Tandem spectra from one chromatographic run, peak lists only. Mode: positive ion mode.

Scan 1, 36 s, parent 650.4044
119.0859	0.163
135.0793	0.062
219.1741	0.813
234.1802	0.058
235.1915	0.053
236.1931	0.040
281.1336	0.046
415.2103	0.679
432.2355	0.414
650.4025	1.000

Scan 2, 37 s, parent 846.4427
119.0859	0.139
135.0807	0.066
281.1384	0.151
295.1172	0.046
397.2010	0.046
413.8857	0.027
415.2102	1.000
430.8556	0.013
432.2365	0.429
846.4380	0.132

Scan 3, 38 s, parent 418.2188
117.0590	0.043
119.0856	0.458
120.0888	0.422
121.0904	0.128
122.0899	0.022
135.0788	0.072
185.0974	0.027
265.1022	0.024
383.1554	0.105
418.2197	1.000

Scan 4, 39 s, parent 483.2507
69.0461	0.375
85.0274	0.022
119.0872	0.225
277.2224	0.039
283.1805	0.039
415.2038	0.380
415.2207	0.245
423.2297	0.072
466.1911	0.201
483.2480	1.000

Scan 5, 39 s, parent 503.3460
88.0786	0.027
88.1134	1.000
89.1165	0.218
119.0860	0.028
415.2170	0.047
416.2141	0.018
437.1982	0.013
450.2808	0.020
486.2613	0.012
501.7061	0.020

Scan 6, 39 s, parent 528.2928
114.0940	0.043
119.0848	0.406
129.0586	0.028
135.0814	0.135
248.0301	0.034
281.1385	0.118
334.0635	0.030
415.2097	1.000
468.1461	0.068
528.2950	0.311

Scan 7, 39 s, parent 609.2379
116.9668	0.101
119.0868	0.017
134.9744	0.045
195.0351	1.000
195.1907	0.057
281.1452	0.025
415.2210	0.021
437.1955	0.011
609.2417	0.365

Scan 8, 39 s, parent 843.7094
415.2076	0.959
416.2159	1.000
428.2340	0.287
429.2598	0.246
429.3027	0.430
432.2266	0.370
432.2505	0.247
433.2371	0.529
437.1945	0.585
453.1566	0.316

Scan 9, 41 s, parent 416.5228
91.0550	0.025
107.0860	0.017
117.0699	0.019
119.0862	1.000
120.0892	0.615
133.0649	0.020
135.0806	0.066
136.0838	0.039
282.1420	0.022
296.1220	0.013

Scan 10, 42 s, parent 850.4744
119.0856	0.191
415.2116	0.375
416.2154	0.784
417.2182	1.000
418.2211	0.737
419.2246	0.293
433.2423	0.404
434.2438	0.565
435.2473	0.430
436.2506	0.188

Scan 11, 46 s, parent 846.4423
119.0861	0.105
135.0808	0.037
281.1390	0.090
295.1180	0.022
397.2008	0.023
413.8835	0.013
415.2112	1.000
432.2380	0.307
846.4415	0.100

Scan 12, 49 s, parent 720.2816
158.9743	0.052
184.0711	0.025
275.0374	0.651
306.0802	1.000
415.2050	0.027
720.2842	0.759

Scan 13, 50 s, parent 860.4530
119.0846	0.069
133.0997	0.054
281.1373	0.036
295.1533	0.031
415.2109	0.212
429.2244	1.000
432.2369	0.054
446.2523	0.502
474.2693	0.019
860.4606	0.212

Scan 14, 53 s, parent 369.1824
83.0497	0.176
121.0697	0.095
133.0670	0.088
147.1135	0.052
173.0980	0.143
175.0136	0.101
184.0652	0.052
257.0518	0.084
313.1176	1.000
352.1965	0.072

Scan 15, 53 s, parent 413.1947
129.0536	0.062
133.0644	1.000
205.0053	0.068
233.0628	0.076
263.1246	0.253
279.1227	0.671
353.0359	0.320
371.0489	0.058
395.1801	0.094
413.1918	0.511

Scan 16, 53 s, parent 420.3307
109.1013	0.129
135.1184	0.219
151.0948	0.130
161.0975	0.113
191.1786	0.278
195.1216	0.576
240.1363	0.115
286.1429	0.111
385.2486	0.137
420.3253	1.000

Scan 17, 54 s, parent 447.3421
119.0831	0.333
133.1015	0.250
134.1027	0.221
149.0961	0.170
282.1398	0.146
295.1402	0.149
353.1727	0.212
412.2229	0.141
416.2120	0.212
430.2273	1.000

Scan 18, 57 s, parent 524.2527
175.0148	0.020
331.1304	0.160
339.0399	0.022
377.0912	0.073
387.1927	0.101
395.1013	0.248
433.1522	0.085
451.1628	1.000
507.2271	0.063
524.2526	0.094

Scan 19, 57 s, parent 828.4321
119.0849	0.172
263.1288	0.111
281.1442	0.030
372.3076	0.082
397.2000	0.812
399.2214	0.027
414.2265	1.000
415.2103	0.490
416.2471	0.027
432.2379	0.298

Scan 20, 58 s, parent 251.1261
77.0403	0.026
79.0555	0.105
105.0744	0.229
133.0645	1.000
149.0216	0.236
177.0542	0.039
251.1227	0.047

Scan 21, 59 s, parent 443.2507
59.0636	0.370
119.0814	0.143
172.9796	0.258
268.9653	0.161
268.9828	0.215
269.9776	0.494
330.0214	0.529
348.0277	0.610
408.0615	0.497
443.2514	1.000

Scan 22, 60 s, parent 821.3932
407.1811	0.859
421.2058	0.037
423.2059	0.031
437.1924	1.000
479.2420	0.107
761.1474	0.046
761.3726	0.026
761.4054	0.101
779.3135	0.021
821.3953	0.447

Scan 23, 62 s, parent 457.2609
59.0624	0.127
119.0843	0.156
133.1017	0.199
161.1313	0.766
256.9610	0.161
337.2064	0.307
355.2152	0.108
397.2268	0.083
440.2613	0.102
457.2603	1.000

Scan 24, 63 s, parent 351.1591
165.0719	0.109
193.0652	0.812
203.0855	0.092
221.0905	0.173
231.0820	0.311
233.0625	0.139
259.0690	0.136
265.1557	0.127
277.0873	1.000
351.1625	0.280

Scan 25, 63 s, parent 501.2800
59.0617	0.067
119.0848	0.213
173.1313	0.057
263.1326	0.140
337.2017	0.079
360.2575	0.205
415.2090	0.132
442.2565	0.182
483.2782	0.309
501.2771	1.000

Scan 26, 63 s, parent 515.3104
59.0633	0.183
100.1133	0.032
119.0840	0.021
401.9860	0.021
416.2112	0.016
420.0061	0.016
455.2420	0.017
463.9946	0.022
480.0965	0.026
515.3094	1.000

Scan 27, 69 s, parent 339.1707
98.9762	0.426
158.9954	1.000
159.0422	0.142
177.0059	0.202
219.0148	0.574
219.0542	0.330
227.0436	0.303
256.9657	0.335
283.1121	0.483
339.1715	0.676

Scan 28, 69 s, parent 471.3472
59.0656	0.033
133.0656	0.033
240.0183	0.033
264.1280	0.046
390.3406	0.085
418.3366	0.058
436.2524	0.060
453.1788	0.205
454.1725	0.107
471.3476	1.000

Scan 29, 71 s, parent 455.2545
59.0625	0.835
154.0771	0.037
207.1009	0.029
274.9334	0.049
395.0898	0.020
404.0240	0.060
420.0736	0.102
455.2567	1.000

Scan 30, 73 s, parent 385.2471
59.0628	0.655
119.0853	0.210
128.0597	0.082
133.0682	0.208
184.0761	0.098
265.1452	0.235
283.1533	0.121
350.2691	0.180
367.1236	0.230
385.2477	1.000

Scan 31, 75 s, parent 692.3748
119.0886	0.050
149.0228	0.290
184.0732	0.068
205.0861	0.299
263.1302	0.188
279.1585	1.000
296.1871	0.053
397.1999	0.990
414.2232	0.072
692.3781	0.083

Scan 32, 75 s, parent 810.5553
133.0859	0.018
177.1119	0.013
247.2043	0.010
263.1278	0.015
291.2322	0.031
335.2594	0.008
397.2003	0.213
414.2268	0.016
793.5282	0.129
810.5558	1.000

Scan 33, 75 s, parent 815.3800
291.2424	0.020
397.1969	0.018
419.1843	1.000
419.2327	0.011
437.2025	0.011
755.2608	0.029
810.5414	0.015
815.3701	0.294

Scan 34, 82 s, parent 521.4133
86.0977	0.048
104.1081	0.261
105.1111	0.076
125.0001	0.073
184.0736	1.000
185.0764	0.341
338.2793	0.047
444.2585	0.031
503.3328	0.539
519.6749	0.051

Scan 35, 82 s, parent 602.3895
104.1075	0.115
184.0727	0.097
479.1903	0.056
486.2808	0.077
502.3325	0.036
526.3215	0.069
540.2313	0.078
544.3383	1.000
584.3194	0.082
602.3918	0.027

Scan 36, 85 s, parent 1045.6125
104.1068	0.063
467.2750	0.057
496.3388	0.081
520.3380	1.000
525.3512	0.069
526.3467	0.451
527.3486	0.073
542.3195	0.117
544.3395	0.617
666.4421	0.044

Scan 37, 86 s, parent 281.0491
73.0482	0.029
190.9998	0.055
203.0001	0.016
205.0138	0.039
207.0302	0.036
248.9891	0.259
250.9646	0.010
265.0194	0.305
266.9987	0.109
281.0504	1.000

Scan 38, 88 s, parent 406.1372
149.0447	0.259
207.0317	0.600
223.0639	1.000
225.0424	0.309
281.0510	0.670
297.0832	0.420
299.0624	0.126
355.0699	0.095
371.1065	0.090
389.1147	0.266

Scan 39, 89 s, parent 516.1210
135.0617	0.262
197.0783	0.175
326.9656	0.305
343.0000	0.221
387.0053	0.367
388.9852	0.270
403.0331	0.568
421.0393	0.197
465.0488	0.644
481.0813	1.000

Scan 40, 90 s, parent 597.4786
184.0720	0.760
195.0407	0.506
291.2379	0.288
479.2739	0.203
496.3318	1.000
535.2878	0.746
541.1536	0.627
562.3923	0.270
579.4048	0.274
580.1643	0.467

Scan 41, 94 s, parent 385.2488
59.0621	1.000
227.0361	0.020
243.1168	0.010
385.2457	0.888

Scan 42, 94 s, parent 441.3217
88.1114	0.102
121.0636	0.330
133.0844	0.232
149.0218	0.071
165.0878	0.084
209.1174	0.220
247.2082	0.091
291.2321	0.122
315.1790	1.000
441.3168	0.948

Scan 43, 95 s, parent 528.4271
88.1123	0.428
184.0716	0.061
279.2318	0.129
356.2988	0.089
387.2889	0.720
415.0370	0.183
493.3858	0.044
510.2925	0.096
511.3936	0.124
528.4219	1.000

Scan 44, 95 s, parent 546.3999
104.1072	0.203
124.9999	0.047
133.0860	0.071
165.0900	0.045
184.0727	1.000
247.2052	0.065
291.2308	0.114
403.2310	0.111
528.3425	0.388
529.3712	0.503

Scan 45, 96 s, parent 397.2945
119.0855	0.099
121.0632	0.260
133.0724	0.116
133.0876	0.116
149.0252	0.148
165.0907	0.337
247.2056	0.111
271.1546	1.000
274.9735	0.084
291.2466	0.103

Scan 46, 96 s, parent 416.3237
89.0617	0.091
121.0652	0.072
166.0940	0.074
271.1592	0.075
272.1572	0.394
273.1618	0.444
299.1598	0.080
398.2954	0.083
399.3051	1.000
416.3288	0.739

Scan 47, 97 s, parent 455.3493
59.0634	0.396
150.0290	0.025
314.2787	0.310
404.0254	0.115
404.0413	0.188
455.3490	1.000

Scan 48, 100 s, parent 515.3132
104.1078	0.109
162.9449	0.023
313.2703	0.046
431.1867	0.034
449.1955	0.027
475.2146	0.028
478.2539	0.041
478.3292	0.185
485.7753	0.059
515.3124	1.000

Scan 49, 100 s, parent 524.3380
86.0960	0.023
125.0014	0.017
184.0720	0.774
185.0779	0.117
186.0747	0.064
343.0192	0.015
480.3280	0.014
489.1414	0.030
506.3431	0.022
524.3442	1.000

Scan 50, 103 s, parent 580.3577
104.1070	0.008
125.0008	0.013
184.0727	0.368
450.9906	0.009
497.0984	0.013
504.3458	0.022
522.3512	0.181
531.2717	0.036
545.1639	0.032
580.3575	1.000

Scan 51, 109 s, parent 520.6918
104.1077	0.230
184.0744	1.000
457.2054	0.081
461.2679	0.211
484.3911	0.066
496.3496	0.101
502.3366	0.594
502.4136	0.101
503.2264	0.085
503.3104	0.355

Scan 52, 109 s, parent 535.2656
59.0631	0.175
104.1057	0.038
327.2907	0.057
414.9496	0.124
414.9687	0.058
477.2347	0.110
500.1233	0.141
518.1370	0.114
518.4126	0.057
535.2688	1.000

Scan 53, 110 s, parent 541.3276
104.1083	0.129
184.0741	0.045
321.2143	0.038
339.2894	0.055
393.1692	0.056
457.2002	0.038
504.3374	0.070
504.3519	0.102
511.7931	0.061
541.3308	1.000

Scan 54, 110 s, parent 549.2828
59.0623	0.140
104.1093	0.057
133.0648	0.039
184.0707	0.138
185.0764	0.038
336.2040	0.010
339.2931	0.010
485.2643	0.062
504.3324	0.145
549.2872	1.000

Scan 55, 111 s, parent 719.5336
184.0742	0.346
426.7385	0.020
439.1569	0.020
477.1862	0.025
497.7201	0.014
508.7514	0.020
659.2888	0.031
659.4056	0.045
684.1810	0.017
719.5302	1.000

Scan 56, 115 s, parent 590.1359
135.0613	0.266
326.9648	0.256
400.9858	0.388
417.0208	0.226
465.0479	0.280
477.0519	1.000
481.0789	0.265
539.0732	0.350
555.1087	0.145
590.1364	0.355

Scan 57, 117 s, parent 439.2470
133.0643	0.057
135.0809	0.097
159.1155	0.045
207.1010	0.054
263.1286	0.095
305.1779	0.062
319.1950	1.000
337.2052	0.241
379.2163	0.198
439.2486	0.684

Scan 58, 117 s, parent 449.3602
88.1138	0.049
281.0492	0.659
337.2035	0.096
389.3457	0.207
414.1013	0.107
431.3602	0.653
449.3576	1.000

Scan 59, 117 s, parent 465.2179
135.0592	0.090
197.0700	0.170
220.1264	0.265
235.1475	1.000
237.1631	0.313
259.0107	0.240
331.1384	0.228
331.1516	0.324
377.1031	0.118
465.2197	0.381

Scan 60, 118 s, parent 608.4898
104.1072	0.511
184.0740	0.741
433.2060	0.366
445.2017	0.340
489.2337	0.399
492.2766	0.610
537.4362	0.360
548.3010	1.000
573.4497	0.700
591.4564	0.232

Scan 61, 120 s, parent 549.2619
59.0623	0.903
86.0989	0.123
104.1085	0.243
119.0844	0.328
184.0733	0.588
435.1604	0.277
490.2454	0.294
514.1959	0.246
531.3475	0.195
532.2789	1.000

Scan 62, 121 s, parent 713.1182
135.0611	0.171
197.0794	0.178
461.9547	0.376
522.9658	0.226
523.9687	0.532
540.0036	0.398
600.0383	1.000
662.0498	0.287
678.0757	0.285
713.1230	0.895

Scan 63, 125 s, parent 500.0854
135.0627	0.069
197.0789	0.077
326.9656	0.277
328.9503	0.116
386.9929	0.070
388.9846	1.000
405.0139	0.286
406.9962	0.194
465.0470	0.377
500.0865	0.116

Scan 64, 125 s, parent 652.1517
135.0621	0.129
184.0733	0.073
197.0762	0.121
384.9618	0.086
388.9830	0.132
400.9859	0.167
463.0027	0.189
539.0659	1.000
557.0780	0.067
652.1511	0.312

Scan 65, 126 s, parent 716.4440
184.0739	0.055
439.3434	0.018
533.3835	0.110
602.0256	0.019
603.0275	0.016
657.3739	0.168
681.0783	0.011
681.1886	0.013
681.2253	0.011
716.4445	1.000

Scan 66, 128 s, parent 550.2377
88.1121	0.196
119.0847	0.281
120.0889	0.165
133.0644	0.053
263.1257	0.048
398.2047	0.040
399.2041	0.047
412.1780	0.054
532.2762	0.386
533.2779	1.000

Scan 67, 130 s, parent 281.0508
73.0477	0.040
190.9994	0.037
203.0005	0.022
205.0162	0.038
207.0328	0.029
225.0395	0.019
248.9881	0.261
265.0184	0.401
267.0003	0.097
281.0507	1.000

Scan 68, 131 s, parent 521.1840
59.0620	1.000
213.0555	0.072
259.0185	0.139
267.9989	0.040
321.0252	0.066
377.0880	0.072
521.1788	0.978

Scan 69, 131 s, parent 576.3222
88.1124	0.215
119.0848	0.142
133.0653	0.037
263.1301	0.060
397.2007	0.053
411.1760	0.035
463.0076	0.025
525.0267	0.026
531.2709	0.306
576.3229	1.000

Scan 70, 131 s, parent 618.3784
88.0765	0.007
88.1127	0.246
119.0884	0.008
184.0690	0.007
505.0898	0.021
531.2714	0.013
565.0829	0.005
618.3758	1.000

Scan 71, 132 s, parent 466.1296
266.9967	0.406
281.0508	0.492
282.0577	0.503
284.0478	0.633
299.0811	0.488
302.0670	0.392
326.9666	1.000
374.1037	0.490
415.0367	0.972
431.0664	0.633

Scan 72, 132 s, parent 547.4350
59.0619	0.510
146.9817	0.179
184.0762	0.072
341.3072	0.102
342.3095	0.302
487.2769	0.127
488.2848	1.000
529.4056	0.065
531.2747	0.088
547.4323	0.234

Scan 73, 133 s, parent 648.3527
118.0867	1.000
184.0725	0.381
355.0611	0.100
531.2654	0.216
532.1278	0.192
535.0339	0.133
588.1782	0.108
588.2021	0.114
613.2144	0.095
648.3493	0.852

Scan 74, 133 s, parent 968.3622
223.0616	0.113
297.0851	0.215
371.0987	0.182
377.0895	0.154
433.1567	0.247
463.1291	0.516
480.1613	0.563
489.2146	1.000
506.2432	0.449
968.3646	0.241

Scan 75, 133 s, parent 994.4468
377.0917	0.136
433.1550	0.287
489.2128	1.000
506.2406	0.310
546.3436	0.081
865.3175	0.117
921.3554	0.116
977.3709	0.047
977.4374	0.044
994.4568	0.687

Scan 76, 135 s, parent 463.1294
149.0465	0.159
207.0337	0.362
223.0625	0.908
225.0431	0.333
281.0499	1.000
297.0699	0.218
297.0853	0.409
299.0536	0.150
355.0694	0.369
371.0965	0.377

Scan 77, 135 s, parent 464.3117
223.0615	0.255
224.0636	0.182
281.0492	0.219
282.0529	0.585
292.2976	0.313
298.0793	0.142
357.1150	0.163
372.1028	0.368
446.3148	0.148
464.3120	1.000

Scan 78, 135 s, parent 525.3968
86.0966	0.023
124.9998	0.037
184.0731	1.000
185.0763	0.235
507.3655	0.073

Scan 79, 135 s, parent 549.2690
119.0853	0.320
120.0888	0.115
133.0641	0.063
263.1262	0.082
264.1315	0.044
397.2021	0.046
398.2063	0.069
412.1861	0.042
531.2760	0.099
532.2767	1.000

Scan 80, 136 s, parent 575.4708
323.2759	0.182
389.3444	0.053
411.1766	0.141
429.1850	0.126
453.1763	0.097
455.1767	0.128
473.1938	0.177
515.3445	0.147
557.4551	0.196
575.4767	1.000

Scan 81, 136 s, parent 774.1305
197.0759	0.214
522.9666	0.534
584.9821	0.542
587.0389	0.188
601.0184	0.540
661.0487	0.996
665.0785	0.131
723.0697	0.224
739.0946	0.292
774.1313	1.000

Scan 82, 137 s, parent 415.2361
73.0474	0.033
119.0864	0.068
295.1932	1.000
303.0930	0.038
313.2043	0.630
326.9584	0.040
331.2122	0.050
355.2184	0.122
373.2222	0.110
373.2409	0.096

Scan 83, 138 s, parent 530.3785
281.0585	0.021
328.9622	0.033
341.3052	0.135
347.3163	0.057
405.0303	0.045
417.0370	0.068
471.3047	0.343
481.0817	0.016
495.0919	0.052
530.3763	1.000

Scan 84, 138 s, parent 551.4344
119.0861	0.373
237.1667	0.240
238.1679	0.284
295.1939	0.589
313.2029	0.364
385.1213	0.153
414.1862	0.196
534.2863	1.000
535.1335	0.202
551.4347	0.544

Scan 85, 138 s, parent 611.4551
184.0745	0.240
279.2319	0.175
280.2339	0.174
295.1935	1.000
313.2045	0.508
551.4340	0.837
558.4646	0.186
569.4388	0.155
576.4669	0.448
594.4813	0.368

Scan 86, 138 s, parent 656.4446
175.0389	0.096
193.0484	0.377
433.1513	0.047
467.3721	0.062
473.3791	0.397
554.4648	0.041
597.3674	0.243
621.2016	0.081
639.3270	0.111
656.4456	1.000

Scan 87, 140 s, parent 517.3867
223.0500	0.060
237.1438	0.115
237.1636	0.254
239.1570	0.088
321.2368	0.040
405.1207	0.288
415.2023	0.064
461.1797	0.336
461.2068	0.093
517.3856	1.000

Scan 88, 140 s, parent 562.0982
197.0769	0.290
388.9811	0.497
390.9646	0.237
449.0181	0.310
450.9922	1.000
451.0204	0.165
467.0253	0.583
469.0058	0.215
527.0643	0.716
545.2544	0.131

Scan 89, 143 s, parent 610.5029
184.0723	0.648
279.2317	0.361
403.3576	0.312
506.3540	0.077
524.3721	0.156
539.4464	0.071
557.4558	0.445
575.4620	1.000
593.4760	0.814
610.5004	0.265

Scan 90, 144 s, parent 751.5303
184.0728	0.530
524.3712	0.820
525.3801	0.033
543.3478	0.088
650.4462	0.075
716.4782	1.000
733.5290	0.061
734.4656	0.041
734.5027	0.120
749.1443	0.031

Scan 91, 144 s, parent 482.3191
220.1219	0.330
225.0614	0.355
235.1467	0.801
281.0510	0.325
283.0511	0.627
299.0777	0.446
331.1455	1.000
341.3046	0.726
357.0682	0.489
465.1300	0.343

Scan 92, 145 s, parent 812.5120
104.1073	0.049
184.0712	0.041
341.3247	0.042
389.2087	0.020
471.2997	0.107
506.3646	0.070
524.3743	0.176
530.3776	1.000
795.3337	0.022
812.5118	0.853

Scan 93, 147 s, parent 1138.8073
487.2744	0.032
524.3693	0.094
525.3665	0.021
546.3530	0.771
547.3505	0.025
562.3234	0.028
856.5676	0.030
997.6808	0.018
1100.6381	0.017
1138.8140	1.000

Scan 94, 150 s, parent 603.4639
321.2093	1.000
324.2804	0.026
339.2226	0.329
357.2404	0.016
395.1708	0.015
437.1891	0.024
439.1907	0.016
476.0159	0.017
490.0544	0.032
603.4661	0.819

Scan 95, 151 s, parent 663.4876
184.0735	0.022
321.2102	0.935
322.2113	0.014
339.2209	0.313
357.2289	0.016
381.2329	0.116
524.3802	0.013
603.4660	1.000
663.4843	0.083

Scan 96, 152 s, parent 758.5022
184.0725	0.193
415.0538	0.021
429.0897	0.018
503.1223	0.037
723.1348	0.016
723.1945	0.016
723.2487	0.020
740.4543	0.012
740.4836	0.020
758.4954	1.000

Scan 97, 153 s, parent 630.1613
223.0640	0.306
281.0521	0.631
297.0823	0.443
299.0647	0.288
355.0691	1.000
371.1002	0.238
429.0829	0.177
595.1383	0.420
613.1454	0.203
630.1645	0.271

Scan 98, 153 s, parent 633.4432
282.0482	0.071
298.0870	0.077
299.0807	0.074
300.0762	0.095
355.0672	0.066
356.0748	0.092
357.0672	0.094
358.0651	0.147
598.1343	0.134
633.4459	1.000

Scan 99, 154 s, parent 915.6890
184.0708	0.022
617.4652	0.022
633.4395	1.000
651.4445	0.034
795.5151	0.022
818.5944	0.028
828.5723	0.020
897.5588	0.039
898.5606	0.022
915.6931	0.173

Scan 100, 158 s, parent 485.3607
305.2314	0.242
321.2097	0.270
323.2375	0.137
324.1821	0.092
339.2175	0.070
357.0812	0.064
365.1875	0.049
365.2532	0.073
450.1502	0.036
485.3615	1.000

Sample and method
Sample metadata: run type: pooled QC
Title: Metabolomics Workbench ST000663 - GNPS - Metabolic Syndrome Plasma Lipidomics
